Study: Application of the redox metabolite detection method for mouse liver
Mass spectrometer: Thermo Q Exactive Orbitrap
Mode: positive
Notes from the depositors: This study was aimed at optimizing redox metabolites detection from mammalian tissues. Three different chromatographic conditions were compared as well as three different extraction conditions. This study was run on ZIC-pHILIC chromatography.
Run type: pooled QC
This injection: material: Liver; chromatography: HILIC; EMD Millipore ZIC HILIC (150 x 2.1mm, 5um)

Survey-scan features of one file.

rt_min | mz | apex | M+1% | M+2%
8.57 | 123.989 | 7.2e4 | - | -
8.57 | 303.068 | 5.4e4 | - | -
8.57 | 292.103 | 5.2e4 | - | -
8.57 | 184.046 | 4.3e4 | - | -
8.57 | 200.023 | 4.0e4 | - | -
8.57 | 157.134 | 3.6e4 | - | -
8.57 | 163.071 | 3.3e4 | - | -
8.57 | 175.133 | 2.2e4 | - | -
8.59 | 174.087 | 1.8e5 | - | -
8.59 | 332.095 | 1.7e5 | - | -
8.59 | 219.097 | 1.1e5 | - | -
8.59 | 281.029 | 1.1e5 | - | -
8.59 | 399.098 | 1.0e5 | - | -
8.59 | 298.096 | 1.0e5 | - | -
8.59 | 286.139 | 9.2e4 | - | -
8.59 | 269.116 | 7.1e4 | - | -
8.59 | 323.021 | 6.4e4 | - | -
8.59 | 275.135 | 5.7e4 | - | -
8.59 | 453.053 | 5.1e4 | - | -
8.59 | 203.045 | 4.4e4 | - | -
8.59 | 301.074 | 4.4e4 | - | -
8.59 | 260.160 | 4.0e4 | - | -
8.59 | 406.079 | 3.9e4 | - | -
8.59 | 203.040 | 3.2e4 | - | -
8.59 | 139.988 | 2.4e4 | - | -
8.59 | 126.091 | 2.3e4 | - | -
8.62 | 191.103 | 2.2e5 | - | -
8.62 | 310.113 | 1.6e5 | - | -
8.62 | 221.063 | 1.1e5 | - | -
8.62 | 233.149 | 7.8e4 | - | -
8.62 | 181.028 | 7.5e4 | - | -
8.62 | 191.066 | 4.0e4 | - | -
8.62 | 159.076 | 3.5e4 | - | -
8.62 | 759.570 | 3.0e4 | - | -
8.64 | 407.096 | 1.9e5 | - | -
8.64 | 165.051 | 8.9e4 | - | -
8.64 | 415.093 | 6.0e4 | - | -
8.64 | 109.101 | 2.8e4 | - | -
8.64 | 166.071 | 2.6e4 | - | -
8.67 | 415.076 | 2.1e5 | - | -
8.67 | 302.071 | 1.6e5 | - | -
8.67 | 431.071 | 1.4e5 | - | -
8.67 | 193.082 | 1.1e5 | - | -
8.67 | 98.984 | 8.5e4 | - | -
8.67 | 616.176 | 7.5e4 | 44 | -
8.67 | 342.131 | 5.5e4 | - | -
8.67 | 406.100 | 5.3e4 | - | -
8.67 | 235.021 | 5.3e4 | - | -
8.67 | 291.068 | 4.0e4 | - | -
8.67 | 231.159 | 3.7e4 | - | -
8.67 | 709.128 | 3.3e4 | - | -
8.67 | 142.035 | 2.9e4 | - | -
8.69 | 230.027 | 1.8e5 | - | -
8.69 | 407.075 | 1.8e5 | - | -
8.69 | 408.054 | 1.3e5 | - | -
8.69 | 543.118 | 1.1e5 | - | -
8.69 | 567.091 | 9.6e4 | - | -
8.69 | 140.002 | 8.7e4 | - | -
8.69 | 338.182 | 6.9e4 | - | -
8.69 | 495.075 | 6.3e4 | - | -
8.69 | 106.086 | 5.2e4 | - | -
8.69 | 184.181 | 5.1e4 | - | -
8.69 | 294.109 | 5.0e4 | - | -
8.69 | 389.104 | 4.5e4 | - | -
8.69 | 551.115 | 4.4e4 | - | -
8.69 | 402.141 | 4.1e4 | - | -
8.69 | 239.128 | 4.0e4 | - | -
8.69 | 128.071 | 3.1e4 | - | -
8.72 | 125.076 | 1.8e5 | - | -
8.72 | 687.147 | 1.1e5 | - | -
8.72 | 156.067 | 1.1e5 | - | -
8.72 | 156.065 | 7.8e4 | - | -
8.72 | 111.055 | 6.4e4 | - | -
8.72 | 215.103 | 5.7e4 | - | -
8.72 | 410.050 | 5.5e4 | - | -
8.72 | 703.111 | 4.9e4 | - | -
8.72 | 566.057 | 4.7e4 | - | -
8.72 | 124.024 | 4.7e4 | - | -
8.72 | 211.169 | 4.2e4 | - | -
8.72 | 143.019 | 4.1e4 | - | -
8.72 | 476.199 | 3.0e4 | - | -
8.72 | 187.133 | 2.7e4 | - | -
8.74 | 333.069 | 1.5e5 | - | -
8.74 | 328.090 | 1.1e5 | - | -
8.74 | 161.092 | 1.0e5 | - | -
8.74 | 430.036 | 6.7e4 | - | -
8.74 | 388.173 | 6.5e4 | - | -
8.74 | 760.218 | 6.0e4 | - | -
8.74 | 546.071 | 4.9e4 | - | -
8.74 | 181.122 | 4.1e4 | - | -
8.74 | 175.073 | 4.0e4 | - | -
8.74 | 142.086 | 4.0e4 | - | -
8.74 | 198.124 | 3.7e4 | - | -
8.74 | 786.599 | 3.7e4 | - | -
8.74 | 220.182 | 3.5e4 | - | -
8.74 | 494.078 | 3.1e4 | - | -
8.74 | 118.069 | 3.1e4 | - | -
8.77 | 401.214 | 1.7e5 | - | -
8.77 | 551.096 | 1.3e5 | - | -
8.77 | 665.165 | 1.1e5 | - | -
